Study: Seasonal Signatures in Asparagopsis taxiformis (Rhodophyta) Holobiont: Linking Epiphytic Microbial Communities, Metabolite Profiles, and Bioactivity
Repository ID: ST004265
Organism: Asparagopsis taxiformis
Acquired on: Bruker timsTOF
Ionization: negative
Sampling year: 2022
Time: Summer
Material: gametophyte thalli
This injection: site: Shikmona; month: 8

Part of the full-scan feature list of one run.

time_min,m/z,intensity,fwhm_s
5.84,446.860,4.3e3,8
5.84,566.732,2.9e3,6
5.84,628.694,2.5e3,9
5.84,636.600,2.1e3,19
5.84,614.596,2.1e3,6
5.84,568.732,2.0e3,5
5.84,312.890,1.9e3,5
5.84,626.697,1.6e3,7
5.86,448.654,2.7e3,13
5.86,564.732,2.1e3,4
5.88,446.656,2.7e3,13
5.88,244.828,2.4e3,30
5.88,640.595,2.2e3,34
5.88,626.647,2.1e3,23
5.88,310.839,1.4e3,19
5.88,161.100,1.4e3,18
5.89,520.747,5.0e3,6
5.89,518.747,3.2e3,15
5.89,522.745,3.0e3,7
5.91,500.684,3.3e3,8
5.93,498.686,3.0e3,6
5.93,502.682,2.7e3,7
5.93,580.593,2.6e3,6
5.93,512.648,2.5e3,7
5.93,578.595,2.5e3,9
5.93,518.643,2.4e3,7
5.93,100.986,2.1e3,152
5.93,340.849,1.8e3,5
5.93,539.048,1.8e3,4
5.93,316.805,1.5e3,8
5.95,290.953,5.2e3,7
5.97,440.680,4.4e3,7
5.97,650.600,3.7e3,8
5.97,492.816,2.2e3,5
5.97,440.861,1.8e3,89
5.97,496.811,1.8e3,5
5.97,652.600,1.8e3,9
5.97,397.260,1.7e3,7
5.99,444.676,4.4e3,7
5.99,648.602,3.6e3,9
5.99,494.813,3.5e3,8
5.99,646.603,2.0e3,9
6.01,239.129,3.9e3,8
6.01,470.710,1.7e3,5
6.01,676.633,1.5e3,5
6.03,126.922,2.3e3,14
6.03,124.925,2.2e3,26
6.03,280.829,2.0e3,10
6.03,516.744,1.8e3,6
6.03,394.852,1.6e3,54
6.05,200.920,3.4e3,7
6.05,202.917,3.0e3,7
6.05,255.160,2.5e3,10
6.07,520.655,3.1e3,5
6.07,512.662,3.1e3,7
6.07,374.711,2.8e3,73
6.07,103.004,2.8e3,31
6.07,418.719,2.1e3,5
6.07,642.595,1.6e3,17
6.09,361.242,4.3e3,14
6.09,416.721,3.5e3,8
6.09,414.724,2.9e3,7
6.09,350.975,2.6e3,5
6.11,218.932,4.4e3,7
6.11,756.540,3.6e3,7
6.11,754.542,2.6e3,5
6.11,758.538,2.1e3,7
6.11,209.155,1.8e3,6
6.11,183.139,1.6e3,6
6.11,574.542,1.6e3,5
6.13,646.486,4.8e3,5
6.13,648.485,3.3e3,5
6.13,140.978,3.1e3,148
6.13,650.613,1.8e3,6
6.13,622.657,1.8e3,18
6.13,330.840,1.3e3,16
6.15,211.171,3.6e3,5
6.15,299.164,2.6e3,6
6.17,280.959,5.3e3,8
6.17,622.490,4.4e3,8
6.17,572.503,3.8e3,9
6.17,666.509,3.4e3,7
6.17,412.668,3.4e3,7
6.17,570.505,3.3e3,9
6.17,732.939,3.3e3,14
6.17,574.501,2.9e3,9
6.17,194.082,2.4e3,5
6.17,410.670,2.3e3,5
6.17,496.829,1.9e3,7
6.17,206.930,1.8e3,5
6.17,241.218,1.5e3,22
6.19,616.494,4.4e3,7
6.19,252.833,2.2e3,5
6.19,284.955,1.6e3,5
6.21,536.705,4.2e3,7
6.21,532.710,4.1e3,7
6.21,298.821,3.8e3,7
6.21,474.687,3.4e3,7
6.21,520.693,2.8e3,7
6.21,376.768,2.6e3,8
6.21,476.685,2.5e3,5
6.21,374.770,2.2e3,5
6.21,296.823,2.0e3,5
6.21,472.689,1.9e3,5
6.21,522.690,1.9e3,5
6.21,327.948,1.8e3,7
6.24,226.874,1.3e3,34
6.26,632.588,2.6e3,5
6.26,634.586,2.0e3,6
6.28,292.192,5.0e3,6
6.28,352.213,4.5e3,6
6.28,179.108,2.9e3,5
6.28,372.118,2.9e3,5
6.28,642.467,1.4e3,5
6.30,632.742,4.5e3,11
6.30,634.740,3.3e3,11
6.30,630.744,2.8e3,11
6.30,244.828,1.9e3,18
6.30,136.878,1.4e3,28
6.32,626.496,5.2e3,8
6.32,628.494,2.2e3,6
6.32,212.838,1.7e3,44
6.34,239.060,3.6e3,6
6.34,244.906,1.7e3,74
6.34,230.872,1.6e3,28
6.34,310.878,1.5e3,75
6.34,255.234,1.1e3,10
6.36,312.915,3.7e3,91
6.36,622.558,2.3e3,4
6.36,620.560,2.0e3,4
6.36,310.839,1.8e3,22
6.37,580.548,1.9e3,4
6.37,668.591,1.8e3,4
6.39,778.407,4.6e3,6
6.39,780.405,2.7e3,4
6.39,774.411,2.4e3,4
6.39,578.550,1.9e3,4
6.39,315.255,1.5e3,9
6.39,350.871,1.3e3,28
6.41,776.409,4.4e3,6
6.41,278.831,1.9e3,4
6.41,754.425,1.4e3,9
6.41,752.427,1.3e3,8
6.41,244.875,1.2e3,12
6.42,400.869,3.4e3,117
6.42,666.509,2.9e3,5
6.42,546.877,2.4e3,5
6.42,686.687,2.3e3,5
6.42,351.218,2.1e3,6
6.42,664.511,2.0e3,5
6.42,668.507,2.0e3,6
6.44,356.900,1.6e3,5
6.44,224.876,1.4e3,15
6.46,352.903,1.9e3,8
6.46,423.661,1.4e3,5
6.46,421.663,1.1e3,9
6.48,290.767,5.1e3,45
6.48,354.902,3.4e3,11
6.48,636.515,2.8e3,4
6.49,206.831,2.9e3,54
6.49,762.429,2.8e3,4
6.49,638.513,2.5e3,5
6.49,753.423,2.2e3,4
6.49,640.512,2.2e3,4
6.49,764.428,2.1e3,7
6.51,188.906,2.2e3,86
6.51,328.881,1.6e3,24
6.53,416.849,4.7e3,8
6.53,590.699,3.9e3,8
6.53,592.697,2.8e3,5
6.53,588.701,2.7e3,6
6.53,628.678,1.8e3,7
6.53,290.848,1.3e3,26
6.55,520.675,4.9e3,6
6.55,284.973,4.7e3,16
6.55,516.680,4.3e3,7
6.55,734.956,3.0e3,17
6.55,312.836,2.4e3,6
6.55,185.155,2.3e3,10
6.55,528.697,2.2e3,6
6.55,576.738,2.2e3,20
6.55,298.821,2.2e3,13
6.55,620.756,2.2e3,7
6.55,271.229,1.7e3,13
6.55,103.004,1.2e3,10
6.57,282.975,3.3e3,16
6.57,574.740,2.5e3,24
6.60,388.687,4.9e3,8
6.60,434.692,4.5e3,6
6.60,430.696,4.5e3,6
6.60,384.691,4.5e3,8
6.60,296.760,4.0e3,47
6.60,473.074,2.8e3,7
6.60,684.436,2.2e3,6
6.60,572.741,1.9e3,25
6.60,594.654,1.5e3,10
6.60,338.753,1.2e3,21
6.62,466.615,3.7e3,8
6.62,208.829,3.2e3,53
6.62,464.617,2.5e3,7
6.62,448.654,2.2e3,17
6.62,340.751,1.9e3,40
6.62,400.668,1.7e3,14
6.65,425.158,5.0e3,7
6.65,145.051,4.2e3,7
6.65,513.078,4.0e3,10
6.65,467.090,4.0e3,8
6.65,465.093,3.9e3,10
6.65,468.613,3.9e3,7
6.65,470.611,1.9e3,7
6.65,446.657,1.7e3,20
6.68,502.595,4.4e3,7
6.68,528.581,3.8e3,11
6.68,360.754,3.3e3,8
6.68,634.505,3.1e3,9
6.68,362.752,3.1e3,7
6.68,530.578,2.9e3,14
6.68,526.582,2.9e3,10
6.68,632.507,2.6e3,8
6.68,160.922,2.6e3,11
6.68,162.920,2.5e3,8
6.68,244.828,2.2e3,29
6.68,164.899,1.5e3,10
6.68,402.666,1.4e3,7
6.71,350.234,1.9e3,7
6.71,278.830,1.3e3,10
6.74,543.704,3.7e3,7
6.74,380.863,3.2e3,9
6.74,406.833,2.3e3,13
6.74,144.965,1.8e3,63
6.76,684.740,4.2e3,7
6.76,682.743,2.5e3,7
6.76,706.589,1.6e3,8
6.78,291.200,5.0e3,12
6.78,269.213,4.8e3,9
6.78,356.917,2.7e3,15
6.78,418.742,2.6e3,5
6.78,416.744,2.6e3,5
6.78,508.687,2.2e3,5
6.78,188.906,2.0e3,23
6.78,172.911,1.5e3,27
6.78,358.915,1.3e3,9
6.78,166.957,1.2e3,10
6.80,284.742,5.0e3,52
6.80,750.906,4.2e3,19
6.80,394.742,2.0e3,5
6.80,708.588,1.7e3,8
6.80,354.919,1.4e3,11
6.80,670.975,1.1e3,8
6.82,395.244,4.0e3,5
6.82,654.649,3.8e3,12
6.82,591.048,3.6e3,17
6.82,558.673,3.5e3,7
6.82,560.670,3.5e3,8
6.82,652.651,2.9e3,18
6.82,374.733,2.5e3,5
6.82,364.886,2.1e3,7
6.82,530.679,2.0e3,9
6.82,586.568,2.0e3,5
6.82,317.214,1.8e3,8
6.82,588.567,1.7e3,7
6.82,858.836,1.7e3,10
6.82,692.526,1.6e3,10
6.82,690.528,1.5e3,7
6.82,350.870,1.3e3,18
6.85,518.695,5.3e3,5
6.85,610.659,4.3e3,13
6.85,604.664,4.1e3,12
6.85,596.624,4.0e3,6
6.85,594.626,3.7e3,5
6.85,530.732,3.2e3,13
6.85,522.740,3.2e3,10
6.85,656.649,2.6e3,13
6.85,498.686,2.1e3,5
6.85,562.712,1.6e3,6
6.85,136.892,1.1e3,8
6.87,496.689,2.0e3,5
6.89,332.729,4.9e3,17
6.89,294.904,4.8e3,140
6.89,433.260,3.4e3,8
6.89,596.653,3.0e3,11
6.89,464.650,2.4e3,23
6.89,686.755,2.2e3,7
6.89,359.187,2.0e3,6
6.91,288.837,5.2e3,6
6.91,258.844,4.8e3,13
6.91,466.647,4.7e3,16
6.91,260.842,2.8e3,13
6.91,256.846,2.5e3,11
6.91,684.756,1.9e3,4
6.93,468.646,2.4e3,19
6.93,204.914,2.3e3,142
6.93,217.003,1.3e3,33
6.93,598.651,1.3e3,4
6.93,138.911,1.2e3,15
6.94,365.234,3.6e3,11
6.94,613.030,1.7e3,12
6.96,664.429,5.0e3,6
6.96,380.716,3.3e3,10
6.96,318.219,1.8e3,6
6.96,162.902,1.5e3,7
6.96,454.820,1.3e3,9
6.96,162.920,1.2e3,8
6.98,300.837,3.8e3,7
6.98,309.175,3.5e3,5
6.98,445.197,2.6e3,5
6.98,422.739,2.4e3,6
6.98,385.179,2.2e3,5
6.98,622.659,2.1e3,10
6.98,504.576,2.0e3,5
6.98,298.839,2.0e3,5
7.00,542.731,4.2e3,8
7.00,624.656,2.7e3,7
7.00,540.733,2.6e3,7
7.00,387.865,2.5e3,5
7.02,342.937,5.2e3,14
7.02,340.940,3.6e3,12
7.02,274.182,2.8e3,10
7.02,544.730,2.6e3,8
7.02,329.270,1.3e3,5
7.04,658.590,4.8e3,7
7.04,356.827,4.6e3,8
7.04,536.688,3.9e3,7
7.04,528.697,3.6e3,7
7.04,660.587,3.4e3,6
7.04,358.824,3.0e3,6
7.04,459.099,3.0e3,6
7.04,644.574,2.9e3,6
7.04,656.592,2.7e3,6
7.04,354.829,2.4e3,6
7.04,162.960,2.4e3,156
7.04,525.072,2.4e3,5
7.04,436.735,2.3e3,5
7.04,646.572,2.3e3,6
7.04,642.576,1.9e3,6
7.06,344.936,2.6e3,14
7.06,208.908,1.5e3,13
7.08,297.244,4.3e3,15
7.08,200.838,2.4e3,8
7.08,379.249,2.3e3,5
7.10,421.662,3.5e3,7
7.10,425.658,3.4e3,9
7.10,360.737,2.8e3,7
7.10,358.739,2.3e3,13
7.10,118.912,1.4e3,4
7.12,180.842,3.8e3,7
7.12,353.200,1.9e3,4
7.12,242.791,1.7e3,11
7.14,136.878,1.4e3,24
7.15,252.752,2.4e3,6
7.15,250.754,2.3e3,9
7.18,376.749,4.4e3,9
7.18,692.525,3.2e3,8
7.18,694.522,2.9e3,8
7.18,320.187,2.6e3,5
7.18,690.529,2.5e3,5
7.18,678.513,2.0e3,5
7.18,696.517,1.5e3,7
7.22,352.850,4.7e3,7
7.22,376.732,3.0e3,9
7.22,432.758,3.0e3,8
7.22,430.761,2.8e3,7
7.22,716.461,2.0e3,6
7.25,662.481,5.3e3,8
7.25,335.223,3.1e3,8
7.25,714.930,2.2e3,14
7.25,752.921,1.9e3,24
7.25,420.659,1.7e3,11
7.27,319.231,3.0e3,14
7.27,418.661,2.3e3,10
7.27,562.695,2.2e3,7
7.27,718.544,2.1e3,14
7.27,288.227,1.9e3,39
7.27,688.655,1.9e3,8
7.27,558.699,1.6e3,6
7.27,686.656,1.5e3,6
7.27,310.878,1.3e3,8
7.29,716.545,3.1e3,13
7.29,714.548,2.5e3,10
7.29,640.529,1.2e3,10
7.31,299.259,3.4e3,10
7.31,560.697,2.4e3,11
7.31,188.906,1.2e3,24
7.33,383.245,2.4e3,12
7.34,606.645,4.3e3,14
7.34,608.643,2.3e3,13
7.34,164.919,1.8e3,31
7.34,194.906,1.7e3,49
7.34,166.917,1.7e3,32
7.36,198.840,2.7e3,5
7.36,202.837,2.3e3,5
7.36,244.875,1.5e3,10
7.40,283.229,3.8e3,8
7.40,469.281,1.3e3,6
7.40,242.789,1.1e3,10
7.41,225.186,4.3e3,7
7.41,379.193,1.5e3,4
7.43,144.965,1.6e3,35
7.43,208.908,1.4e3,26
7.45,602.649,2.3e3,13
